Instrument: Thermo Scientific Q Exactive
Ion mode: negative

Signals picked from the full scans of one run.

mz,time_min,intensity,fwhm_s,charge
685.975,14.49,1.0e6,20,2
553.011,14.51,1.1e6,61,-
960.966,14.51,1.1e6,17,1
755.998,14.51,1.1e6,24,-
767.978,14.51,1.0e6,12,2
140.963,14.53,1.3e7,29,-
99.006,14.53,3.8e6,36,-
304.852,14.53,2.6e6,20,-
222.912,14.53,2.1e6,29,-
386.781,14.53,1.8e6,20,-
837.999,14.53,1.0e6,24,-
141.072,14.60,6.4e6,8,-
305.198,14.60,1.4e6,12,1
428.067,14.62,5.4e6,12,1
242.080,14.62,4.8e6,12,1
510.070,14.62,3.6e6,12,1
406.085,14.62,3.5e6,9,1
168.043,14.62,3.1e6,11,-
592.073,14.62,3.0e6,12,1
674.077,14.62,2.4e6,11,1
324.083,14.62,2.1e6,12,1
346.065,14.62,1.6e6,11,-
838.083,14.62,1.1e6,9,-
756.080,14.64,1.4e6,12,1
75.008,14.66,1.0e6,30,-
386.777,14.71,1.6e6,28,-
141.072,14.73,4.4e6,5,-
304.849,14.73,2.6e6,28,-
223.020,14.80,2.1e8,62,1
142.020,14.80,4.7e7,67,-
140.964,14.82,1.3e7,8,-
768.521,14.82,1.4e6,30,-
903.004,14.84,4.5e6,46,-
920.044,14.84,3.0e6,24,-
305.197,14.84,2.1e6,13,-
223.129,14.84,1.8e6,12,-
141.072,14.86,9.9e6,11,-
809.522,14.89,1.2e6,27,-
738.999,14.91,7.0e6,58,-
717.043,14.91,3.1e6,38,-
799.045,14.91,1.8e6,31,-
591.024,14.91,1.6e6,60,-
961.547,14.91,1.3e6,24,-
891.525,14.91,1.2e6,24,-
140.962,14.98,1.3e7,14,-
471.033,14.98,5.2e6,48,-
674.036,14.98,1.3e6,24,-
756.039,15.00,3.4e6,24,-
920.546,15.00,1.7e6,25,-
633.035,15.02,7.7e7,38,-
962.048,15.02,2.0e6,27,-
740.002,15.02,1.3e6,56,-
780.000,15.02,1.0e6,28,-
223.126,15.03,2.3e6,29,-
756.541,15.03,1.6e6,24,1
727.520,15.03,1.3e6,31,-
686.518,15.03,1.1e6,27,2
305.023,15.03,3.2e8,59,1
387.026,15.03,2.7e8,55,1
469.028,15.03,1.7e8,49,1
551.031,15.03,1.2e8,40,1
141.070,15.03,1.4e7,11,1
879.043,15.03,1.4e7,30,1
850.022,15.03,2.5e6,28,-
387.269,15.03,2.2e6,29,-
797.542,15.03,2.0e6,26,-
291.007,15.03,1.4e6,61,-
715.539,15.03,1.3e6,17,-
469.352,15.03,1.2e6,28,-
715.038,15.04,5.6e7,38,1
634.038,15.04,1.4e7,38,-
143.021,15.04,9.0e6,66,1
961.046,15.04,6.8e6,28,-
798.043,15.04,5.8e6,36,-
838.042,15.04,3.8e6,28,2
727.018,15.04,3.6e6,27,-
809.020,15.04,2.7e6,28,1
225.024,15.04,2.7e6,60,-
645.015,15.04,2.2e6,33,-
127.996,15.04,1.2e6,28,-
891.023,15.05,2.1e6,28,-
635.039,15.05,3.5e6,31,-
768.019,15.05,3.1e6,28,1
879.544,15.05,1.8e6,23,-
973.027,15.05,1.3e6,25,-
904.007,15.05,1.1e6,44,-
797.040,15.06,2.7e7,36,-
468.703,15.06,1.2e6,3,-
140.963,15.06,1.3e7,4,1
304.854,15.06,2.7e6,5,3
222.914,15.06,2.1e6,5,-
932.025,15.06,1.7e6,25,1
985.007,15.07,2.6e6,31,1
387.263,15.07,1.5e6,3,-
850.524,15.07,1.3e6,29,2
821.001,15.07,5.3e6,54,1
657.999,15.07,1.2e6,59,-
686.017,15.08,2.6e6,30,-
604.013,15.08,1.1e6,29,-
78.959,15.08,1.8e6,3,-
697.997,15.10,1.4e6,44,-
656.996,15.11,7.0e6,59,-
574.993,15.11,6.7e6,60,1
492.990,15.11,4.8e6,64,-
509.021,15.11,4.6e6,62,-
615.994,15.11,1.7e6,6,2
222.915,15.11,1.3e6,4,-
140.963,15.12,1.1e7,3,1
121.029,15.12,1.3e6,28,-
140.962,15.13,8.6e6,1,1
223.125,15.13,1.5e6,2,-
304.856,15.14,1.2e6,2,-
78.959,15.17,3.7e6,5,-
328.984,15.18,2.2e6,12,1
141.071,15.19,6.3e6,3,-
119.017,15.21,1.7e7,9,1
179.038,15.21,1.4e7,9,1
99.006,15.21,6.2e6,33,1
94.980,15.21,1.2e6,5,-
143.991,15.22,3.3e6,12,-
156.990,15.23,3.8e6,61,-
154.062,15.23,3.7e6,13,1
221.030,15.23,2.9e6,5,1
246.981,15.23,2.4e6,19,-
75.008,15.23,1.1e6,8,-
263.097,15.26,1.8e6,6,1
134.047,15.28,1.2e6,63,-
140.964,15.30,3.8e6,2,-
140.963,15.31,4.0e6,2,-
130.087,15.31,1.3e6,162,-
140.963,15.35,3.5e6,3,-
146.966,15.36,7.1e6,9,-
141.070,15.38,3.5e6,6,1
140.964,15.40,2.6e6,2,-
126.905,15.41,4.4e6,23,-
116.928,15.44,3.7e6,10,-
141.071,15.44,2.3e6,5,-
140.962,15.53,2.2e6,4,-
141.070,15.54,2.0e6,4,-
141.070,15.61,1.7e6,6,-
140.964,15.69,1.3e6,3,1
141.071,15.70,1.4e6,2,-
263.097,15.74,1.0e6,17,-
141.070,15.78,1.3e6,7,-
140.964,15.85,1.0e6,1,-
140.962,15.89,1.0e6,3,1
505.988,16.13,1.1e6,71,1
133.014,16.24,6.1e6,117,-
201.025,16.27,1.8e6,139,1
78.959,16.35,9.6e6,109,-
96.969,16.38,3.0e7,109,-
121.029,16.38,1.8e6,169,-
75.008,16.48,1.9e6,162,-
194.946,16.50,1.8e6,45,-
192.023,16.55,1.9e6,53,-
191.019,16.58,2.7e7,54,-
111.009,16.60,2.1e6,54,-
131.082,16.80,4.3e6,44,-
145.098,17.35,1.6e7,31,1
94.980,17.47,2.5e6,161,-
155.001,17.54,4.5e6,169,1
126.905,17.92,1.8e6,85,-
191.019,17.95,2.7e7,22,1
111.009,17.95,2.0e6,22,-
174.947,17.95,1.1e6,107,-
